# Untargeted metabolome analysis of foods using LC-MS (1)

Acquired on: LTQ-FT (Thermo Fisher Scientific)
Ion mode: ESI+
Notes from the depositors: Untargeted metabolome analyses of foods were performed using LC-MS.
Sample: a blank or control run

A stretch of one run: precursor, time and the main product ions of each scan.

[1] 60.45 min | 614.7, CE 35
323.1 (0.373) 521.6 (0.213) 550.3 (0.290) 579.2 (1.000) 587.7 (0.435)
596.1 (0.358)

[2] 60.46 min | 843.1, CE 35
654.4 (1.000)

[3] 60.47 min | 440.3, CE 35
160.9 (0.359) 277.3 (0.474) 288.7 (0.693) 321.9 (0.134) 395.4 (0.266)
405.3 (0.147) 416.7 (0.309) 422.3 (0.542) 423.2 (1.000)

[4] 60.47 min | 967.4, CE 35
509.4 (1.000)

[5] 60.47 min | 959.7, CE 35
760.9 (1.000)

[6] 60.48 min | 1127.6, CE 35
1109.5 (1.000)

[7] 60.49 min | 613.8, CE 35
241.0 (0.396) 336.9 (0.139) 455.2 (0.514) 471.2 (0.333) 475.8 (0.535)
479.6 (0.164) 540.1 (0.118) 596.2 (1.000)

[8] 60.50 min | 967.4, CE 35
801.4 (0.253) 815.1 (1.000) 910.1 (0.528)

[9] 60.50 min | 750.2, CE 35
263.5 (0.110) 605.5 (0.314) 732.2 (1.000)

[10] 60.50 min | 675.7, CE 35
638.8 (1.000)

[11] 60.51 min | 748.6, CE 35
593.3 (1.000) 739.8 (0.463)

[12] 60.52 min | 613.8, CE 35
254.2 (0.675) 358.4 (0.288) 518.1 (1.000) 569.0 (0.350)

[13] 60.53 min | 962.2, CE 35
898.4 (1.000) 944.4 (0.494)

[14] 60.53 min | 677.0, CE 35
424.7 (1.000) 631.4 (0.645) 659.3 (0.189)

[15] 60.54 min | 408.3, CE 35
233.2 (0.272) 306.5 (0.191) 327.3 (0.363) 341.4 (0.182) 345.5 (0.269)
359.0 (0.365) 372.6 (0.197) 377.3 (0.211) 390.4 (1.000) 391.3 (0.387)

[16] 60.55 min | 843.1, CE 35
484.2 (0.335) 640.4 (0.237) 741.2 (0.353) 796.7 (0.450) 843.0 (1.000)

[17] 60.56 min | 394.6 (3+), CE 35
188.4 (0.251) 316.5 (0.340) 327.3 (0.214) 347.8 (1.000) 376.3 (0.357)
377.3 (0.215) 378.2 (0.136) 386.2 (0.895) 527.4 (0.138) 763.3 (0.776)

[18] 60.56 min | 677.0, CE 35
592.9 (0.393) 612.7 (0.336) 659.7 (1.000)

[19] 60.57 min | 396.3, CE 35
158.8 (0.633) 377.8 (1.000)

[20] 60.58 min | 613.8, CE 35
499.3 (1.000) 566.6 (0.508) 577.0 (0.489)

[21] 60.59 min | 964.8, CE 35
311.9 (1.000)

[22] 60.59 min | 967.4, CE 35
544.5 (0.822) 953.3 (1.000)

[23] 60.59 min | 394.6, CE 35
171.0 (0.265) 190.2 (0.612) 196.8 (0.412) 219.0 (0.254) 222.2 (0.614)
237.3 (0.543) 281.1 (0.287) 334.4 (0.498) 376.3 (0.802) 377.2 (1.000)

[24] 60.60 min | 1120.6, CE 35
350.8 (0.171) 467.4 (0.315) 814.3 (0.715) 1077.7 (1.000)

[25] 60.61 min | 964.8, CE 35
738.1 (0.691) 912.7 (1.000) 946.6 (0.894)

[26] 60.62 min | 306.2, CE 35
287.9 (1.000)

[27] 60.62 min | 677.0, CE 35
456.8 (0.386) 477.4 (1.000) 640.3 (0.578)

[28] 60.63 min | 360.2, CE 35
162.1 (0.188) 189.3 (0.161) 249.1 (0.156) 263.0 (0.445) 269.2 (0.176)
289.2 (1.000) 316.1 (0.188) 324.9 (0.331) 342.2 (0.872) 342.9 (0.262)

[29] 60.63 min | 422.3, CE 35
204.0 (0.465) 281.0 (0.586) 351.3 (0.603) 359.1 (0.383) 360.0 (0.333)
383.8 (0.615) 386.8 (0.602) 391.5 (0.458) 404.3 (1.000) 405.2 (0.573)

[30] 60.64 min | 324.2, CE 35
212.2 (0.024) 268.1 (1.000)

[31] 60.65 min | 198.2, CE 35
83.0 (0.353) 95.0 (0.297) 96.9 (0.673) 100.0 (0.208) 114.3 (0.219)
125.8 (0.184) 135.0 (0.199) 163.0 (0.263) 180.1 (1.000) 181.0 (0.122)

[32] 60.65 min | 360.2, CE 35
146.3 (0.342) 179.2 (0.318) 231.1 (0.307) 275.1 (0.302) 289.3 (0.605)
293.2 (0.319) 324.8 (1.000) 342.2 (0.563) 343.2 (0.727) 346.3 (0.344)

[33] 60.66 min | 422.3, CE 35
123.0 (0.224) 255.3 (0.248) 260.2 (0.428) 293.3 (0.224) 319.6 (0.184)
328.4 (0.287) 351.5 (0.389) 355.4 (0.258) 386.5 (1.000) 405.3 (0.236)

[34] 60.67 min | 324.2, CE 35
212.1 (0.034) 268.1 (1.000)

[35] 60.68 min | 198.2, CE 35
81.0 (0.366) 82.8 (0.967) 96.9 (1.000) 100.1 (0.300) 106.9 (0.669)
111.0 (0.414) 114.0 (0.390) 120.9 (0.565) 125.0 (0.293) 128.0 (0.300)

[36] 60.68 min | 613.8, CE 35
263.0 (0.518) 397.4 (0.825) 550.3 (0.565) 569.6 (1.000)

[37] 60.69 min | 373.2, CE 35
225.1 (0.159) 229.2 (0.098) 279.1 (0.161) 281.6 (0.130) 319.4 (0.192)
329.9 (0.132) 332.1 (0.344) 337.1 (0.246) 355.1 (1.000) 356.5 (0.070)

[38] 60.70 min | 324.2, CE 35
212.2 (0.016) 268.2 (1.000)

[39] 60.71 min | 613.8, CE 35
239.0 (0.244) 337.1 (0.913) 357.2 (0.244) 382.3 (0.396) 551.3 (0.616)
567.3 (0.260) 577.9 (1.000) 584.8 (0.389) 587.0 (0.655) 597.0 (0.439)

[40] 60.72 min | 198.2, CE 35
81.0 (0.968) 95.0 (0.985) 97.1 (0.862) 111.0 (1.000) 112.1 (0.577)
121.3 (0.835) 124.3 (0.676) 124.9 (0.541) 138.0 (0.546) 156.8 (0.846)

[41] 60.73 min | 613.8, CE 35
259.2 (0.585) 311.5 (0.569) 343.2 (0.764) 530.2 (0.732) 585.8 (1.000)

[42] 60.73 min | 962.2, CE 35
946.8 (1.000)

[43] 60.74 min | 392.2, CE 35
146.7 (0.652) 149.1 (0.676) 150.0 (0.777) 241.3 (0.533) 279.0 (0.470)
279.9 (0.963) 292.1 (0.490) 310.3 (0.712) 374.2 (1.000) 375.1 (0.565)

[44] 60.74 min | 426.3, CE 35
199.2 (0.672) 330.4 (1.000) 375.5 (0.785) 408.5 (0.693)

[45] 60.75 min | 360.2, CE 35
164.9 (0.139) 177.1 (0.132) 236.9 (0.117) 262.4 (0.117) 275.1 (0.160)
289.1 (0.384) 304.1 (0.160) 329.1 (0.166) 342.0 (1.000) 343.0 (0.459)

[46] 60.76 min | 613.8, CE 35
325.4 (1.000) 455.3 (0.959) 527.4 (0.232) 567.9 (0.620) 613.5 (0.165)

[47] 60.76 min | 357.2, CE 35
231.1 (0.030) 257.4 (0.031) 264.9 (0.051) 274.1 (0.089) 289.2 (0.070)
293.3 (0.039) 308.1 (0.044) 328.6 (0.043) 339.2 (1.000) 339.8 (0.107)

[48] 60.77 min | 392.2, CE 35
149.3 (0.918) 149.9 (0.777) 168.1 (0.615) 179.1 (0.431) 261.6 (0.380)
279.2 (1.000) 341.0 (0.514) 347.4 (0.662) 356.2 (0.496) 363.1 (0.615)

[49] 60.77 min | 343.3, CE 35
243.0 (0.107) 308.2 (0.030) 325.2 (1.000) 326.1 (0.058)

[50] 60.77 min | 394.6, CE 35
156.8 (0.244) 222.7 (0.329) 309.1 (0.307) 334.0 (0.271) 341.5 (0.342)
345.2 (0.303) 356.2 (0.827) 358.7 (0.507) 376.2 (0.388) 377.2 (1.000)

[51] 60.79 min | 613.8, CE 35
309.2 (0.187) 567.1 (0.754) 568.2 (0.614) 591.9 (1.000) 593.6 (0.235)
595.2 (0.238)

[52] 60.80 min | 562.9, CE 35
254.7 (0.165) 392.7 (1.000) 432.0 (0.805) 478.7 (0.185) 545.0 (0.605)

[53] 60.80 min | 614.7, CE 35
372.1 (0.555) 497.2 (0.909) 546.9 (0.602) 614.9 (1.000)

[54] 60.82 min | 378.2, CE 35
135.0 (0.108) 151.2 (0.100) 189.2 (0.117) 251.1 (0.122) 285.2 (0.112)
318.0 (0.116) 342.1 (0.126) 343.0 (0.354) 360.4 (1.000) 361.1 (0.330)

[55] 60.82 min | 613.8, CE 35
437.7 (0.658) 448.0 (0.993) 499.6 (0.542) 595.5 (1.000)

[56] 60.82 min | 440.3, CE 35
159.0 (0.259) 273.2 (0.274) 277.0 (0.242) 331.6 (1.000) 372.0 (0.448)
380.8 (0.558)

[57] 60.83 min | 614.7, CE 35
281.0 (0.115) 323.1 (0.321) 432.9 (0.161) 457.0 (0.109) 513.8 (0.264)
579.1 (0.193) 585.5 (0.152) 587.2 (0.094) 596.2 (1.000) 597.2 (0.976)

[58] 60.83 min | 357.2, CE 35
128.1 (0.020) 148.9 (0.024) 213.2 (0.031) 226.3 (0.021) 263.3 (0.029)
294.1 (0.022) 312.2 (0.026) 316.1 (0.024) 321.3 (0.069) 339.1 (1.000)

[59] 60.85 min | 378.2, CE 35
147.0 (0.365) 149.2 (0.462) 249.2 (0.456) 250.3 (0.319) 329.1 (0.479)
336.9 (0.489) 342.7 (0.437) 360.2 (0.366) 360.9 (1.000) 378.4 (0.308)

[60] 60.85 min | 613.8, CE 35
265.0 (0.385) 277.3 (0.435) 369.1 (0.516) 370.2 (0.365) 455.0 (0.600)
497.5 (0.457) 505.7 (0.365) 563.3 (0.417) 593.6 (0.507) 595.1 (1.000)

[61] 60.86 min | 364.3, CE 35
221.3 (0.232) 241.1 (0.121) 282.8 (0.143) 306.0 (0.084) 317.1 (0.192)
322.9 (0.182) 327.7 (0.059) 328.8 (0.920) 332.7 (0.232) 346.5 (1.000)

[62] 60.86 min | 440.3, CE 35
141.3 (0.343) 175.0 (0.414) 253.2 (0.369) 265.2 (0.450) 293.1 (0.314)
366.0 (0.362) 377.2 (0.408) 381.3 (0.450) 404.8 (1.000) 423.5 (0.349)

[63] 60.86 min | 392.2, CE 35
137.1 (0.323) 149.3 (1.000) 166.8 (0.634) 195.1 (0.334) 234.9 (0.267)
280.0 (0.435) 289.3 (0.361) 357.4 (0.376) 374.1 (0.422) 375.3 (0.581)

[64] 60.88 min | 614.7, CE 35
341.3 (1.000) 411.3 (0.340) 457.4 (0.628) 547.8 (0.551) 586.6 (0.387)

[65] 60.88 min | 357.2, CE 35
135.2 (0.031) 150.7 (0.018) 240.8 (0.024) 264.7 (0.024) 279.2 (0.028)
296.9 (0.060) 311.4 (0.097) 315.9 (0.120) 339.3 (1.000) 340.4 (0.046)

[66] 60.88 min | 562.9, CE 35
141.3 (0.199) 437.7 (0.488) 443.5 (0.199) 452.9 (1.000) 516.9 (0.925)
533.0 (0.278) 544.3 (0.423)

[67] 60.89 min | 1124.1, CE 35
359.2 (0.140) 449.8 (0.541) 1106.4 (1.000)

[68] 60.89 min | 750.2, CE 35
303.5 (0.495) 653.7 (1.000) 708.9 (0.789)

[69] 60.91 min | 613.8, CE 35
311.4 (0.305) 327.2 (0.139) 369.1 (0.188) 526.2 (0.044) 561.1 (0.573)
595.1 (0.078) 605.1 (1.000)

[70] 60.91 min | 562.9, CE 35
298.5 (0.676) 475.5 (1.000) 545.4 (0.992) 555.1 (0.466)

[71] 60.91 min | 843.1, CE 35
724.6 (0.295) 745.6 (0.187) 796.8 (0.376) 820.2 (0.516) 824.5 (1.000)

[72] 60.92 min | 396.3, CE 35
274.9 (0.156) 303.8 (0.184) 307.5 (0.112) 321.4 (0.090) 322.1 (0.254)
348.1 (0.317) 375.6 (0.210) 378.2 (1.000) 379.3 (0.417)

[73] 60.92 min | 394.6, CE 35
162.8 (0.139) 205.3 (0.158) 217.1 (0.145) 237.1 (0.112) 264.0 (0.189)
271.4 (0.139) 344.9 (0.108) 347.9 (0.152) 376.4 (0.347) 377.3 (1.000)

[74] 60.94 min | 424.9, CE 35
294.6 (0.144) 309.5 (0.085) 317.8 (0.089) 321.4 (0.112) 365.5 (0.199)
379.3 (0.094) 381.6 (0.181) 406.4 (0.143) 407.1 (1.000) 407.7 (0.192)

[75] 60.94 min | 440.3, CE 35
214.0 (0.667) 271.5 (0.241) 341.5 (0.839) 352.0 (0.441) 398.9 (0.595)
404.9 (0.292) 422.5 (1.000) 425.2 (0.750)

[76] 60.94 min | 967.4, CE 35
603.0 (0.931) 859.8 (0.563) 886.8 (0.628) 948.5 (1.000)

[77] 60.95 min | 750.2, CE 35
441.6 (0.266) 502.1 (0.123) 613.5 (0.425) 731.5 (1.000) 750.0 (0.190)

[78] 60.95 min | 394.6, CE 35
161.3 (0.528) 250.1 (0.334) 256.9 (0.441) 282.1 (0.321) 317.6 (0.363)
332.1 (0.309) 349.2 (0.574) 350.4 (0.935) 376.0 (0.469) 377.3 (1.000)

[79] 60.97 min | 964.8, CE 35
314.6 (0.995) 757.1 (1.000) 778.2 (0.622) 816.0 (0.444)

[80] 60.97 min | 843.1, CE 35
541.9 (0.322) 618.0 (0.537) 649.0 (0.810) 709.1 (0.223) 713.3 (1.000)
800.8 (0.998)

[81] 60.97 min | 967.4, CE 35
843.4 (1.000)

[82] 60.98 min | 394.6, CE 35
131.0 (0.078) 138.9 (0.064) 149.1 (0.107) 173.0 (0.095) 211.1 (0.084)
300.4 (0.134) 349.3 (0.061) 359.4 (0.095) 376.2 (0.629) 377.3 (1.000)

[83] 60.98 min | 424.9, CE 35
233.5 (0.129) 263.6 (0.439) 273.0 (0.184) 358.3 (0.283) 364.3 (0.664)
365.5 (0.193) 371.6 (0.458) 395.1 (0.512) 406.7 (0.696) 407.4 (1.000)

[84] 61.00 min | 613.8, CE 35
330.3 (0.171) 350.9 (0.693) 409.3 (0.539) 507.4 (0.173) 539.2 (0.349)
554.3 (0.924) 596.8 (1.000) 605.8 (0.288)

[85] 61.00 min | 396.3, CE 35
205.2 (0.608) 238.0 (0.958) 313.0 (0.358) 329.3 (0.506) 379.4 (1.000)

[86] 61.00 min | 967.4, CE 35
790.7 (0.342) 949.5 (1.000)

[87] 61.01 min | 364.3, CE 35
132.8 (0.091) 169.0 (0.231) 214.3 (0.163) 270.5 (0.237) 318.5 (0.104)
322.9 (0.116) 329.3 (0.580) 343.1 (0.116) 346.3 (0.499) 347.2 (1.000)

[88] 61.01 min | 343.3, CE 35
146.9 (0.023) 206.1 (0.020) 213.2 (0.016) 240.2 (0.013) 247.2 (0.016)
269.4 (0.023) 301.6 (0.016) 307.8 (0.035) 311.3 (0.023) 325.3 (1.000)

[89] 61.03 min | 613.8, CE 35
298.6 (0.688) 341.2 (0.547) 357.2 (0.479) 553.4 (1.000)

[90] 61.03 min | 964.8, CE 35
486.8 (1.000)

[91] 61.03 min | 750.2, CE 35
382.8 (1.000) 686.2 (0.350) 703.9 (0.719)

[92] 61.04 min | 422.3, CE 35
167.0 (0.437) 274.0 (0.489) 363.3 (0.819) 387.1 (1.000)

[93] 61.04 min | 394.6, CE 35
137.2 (0.499) 179.3 (0.199) 261.9 (0.181) 293.2 (0.263) 316.8 (0.177)
348.2 (0.235) 349.3 (0.420) 356.2 (0.234) 376.3 (0.279) 377.3 (1.000)

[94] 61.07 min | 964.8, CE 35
388.8 (0.055) 574.1 (0.461) 692.0 (0.070) 907.2 (1.000) 908.1 (0.130)
936.5 (0.198) 964.7 (0.180)

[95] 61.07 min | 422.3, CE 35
255.1 (0.399) 271.2 (0.333) 285.4 (0.143) 369.0 (0.558) 375.9 (0.257)
386.9 (1.000) 391.3 (0.321) 394.4 (0.218) 404.4 (0.359) 405.3 (0.879)

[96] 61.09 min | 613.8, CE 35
289.3 (0.263) 366.6 (0.714) 445.1 (0.416) 452.9 (0.930) 498.0 (0.515)
517.0 (0.839) 553.9 (0.793) 577.5 (0.235) 595.5 (1.000)

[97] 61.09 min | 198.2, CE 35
69.2 (0.641) 93.0 (1.000) 97.0 (0.538) 111.1 (0.310) 114.1 (0.494)
125.2 (0.342) 128.1 (0.463) 140.9 (0.302) 156.7 (0.335) 181.0 (0.374)

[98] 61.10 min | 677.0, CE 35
566.4 (0.278) 659.7 (1.000) 667.5 (0.363)

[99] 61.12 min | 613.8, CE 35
258.3 (0.096) 337.5 (0.760) 415.1 (1.000) 461.1 (0.270) 613.6 (0.774)

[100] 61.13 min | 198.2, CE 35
83.0 (0.690) 87.7 (0.325) 97.0 (1.000) 100.0 (0.215) 111.0 (0.288)
114.0 (0.375) 121.1 (0.592) 125.0 (0.751) 128.1 (0.505) 156.0 (0.201)

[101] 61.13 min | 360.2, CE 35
153.0 (0.298) 181.0 (0.267) 199.1 (0.543) 289.3 (0.750) 310.1 (0.507)
311.2 (0.412) 318.8 (0.291) 324.2 (0.610) 325.0 (0.303) 342.4 (1.000)

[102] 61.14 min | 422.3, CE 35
208.8 (0.608) 212.9 (0.434) 351.4 (0.881) 369.2 (1.000) 387.1 (0.813)

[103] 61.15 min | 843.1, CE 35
730.4 (0.673) 843.0 (1.000)

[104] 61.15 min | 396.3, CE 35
120.9 (0.157) 124.8 (0.089) 149.1 (0.434) 280.4 (0.399) 359.7 (0.458)
378.3 (1.000) 379.4 (0.367) 387.1 (0.713)

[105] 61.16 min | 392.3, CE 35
146.9 (0.243) 149.0 (1.000) 150.1 (0.200) 166.9 (0.604) 261.7 (0.195)
280.0 (0.401) 343.3 (0.323) 356.5 (0.390) 374.4 (0.511) 375.2 (0.584)

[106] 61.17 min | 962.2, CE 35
464.5 (1.000)

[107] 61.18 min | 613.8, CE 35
250.7 (0.563) 309.2 (0.163) 408.4 (0.184) 472.3 (0.986) 502.3 (0.428)
542.2 (1.000) 559.2 (0.343) 567.3 (0.141) 568.1 (0.184) 595.1 (0.293)

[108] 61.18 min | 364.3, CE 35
164.9 (0.181) 177.3 (0.145) 197.4 (0.332) 263.2 (0.180) 297.5 (0.349)
307.1 (0.714) 322.9 (0.468) 345.2 (0.312) 346.7 (1.000)

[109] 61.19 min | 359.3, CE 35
228.4 (0.078) 251.3 (0.077) 265.5 (0.076) 297.0 (0.165) 313.4 (0.093)
318.3 (0.084) 323.5 (0.222) 327.4 (0.071) 341.2 (1.000) 341.9 (0.067)

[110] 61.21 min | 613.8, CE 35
369.4 (0.993) 425.5 (1.000) 550.1 (0.882)

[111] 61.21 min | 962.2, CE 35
306.2 (0.510) 453.4 (1.000) 525.4 (0.611)

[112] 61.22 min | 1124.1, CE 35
404.4 (0.468) 657.9 (0.178) 791.2 (1.000) 880.1 (0.487)

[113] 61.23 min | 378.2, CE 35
119.2 (0.336) 122.9 (0.474) 145.0 (1.000) 162.6 (0.451) 193.3 (0.331)
312.6 (0.384) 318.3 (0.427) 329.3 (0.427) 343.0 (0.427) 360.9 (0.741)

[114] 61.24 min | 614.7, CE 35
368.3 (0.204) 606.0 (1.000)

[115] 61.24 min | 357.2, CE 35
205.0 (0.120) 239.2 (0.068) 245.3 (0.048) 263.5 (0.075) 286.6 (0.050)
289.9 (0.030) 303.3 (0.062) 308.3 (0.053) 321.5 (0.268) 339.3 (1.000)

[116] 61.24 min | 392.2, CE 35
149.0 (1.000) 167.9 (0.354) 178.9 (0.663) 235.3 (0.218) 261.7 (0.514)
278.8 (0.341) 343.2 (0.146) 374.5 (0.684)

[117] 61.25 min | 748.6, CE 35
335.3 (0.280) 450.2 (0.579) 545.9 (0.470) 654.9 (0.627) 686.5 (0.436)
713.3 (0.219) 714.4 (1.000) 725.0 (0.628) 730.8 (0.245)

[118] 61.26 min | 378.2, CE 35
144.9 (0.282) 163.2 (0.302) 191.2 (0.188) 273.2 (0.268) 303.1 (0.213)
308.4 (0.208) 327.0 (0.203) 329.2 (0.241) 342.9 (1.000) 360.0 (0.634)
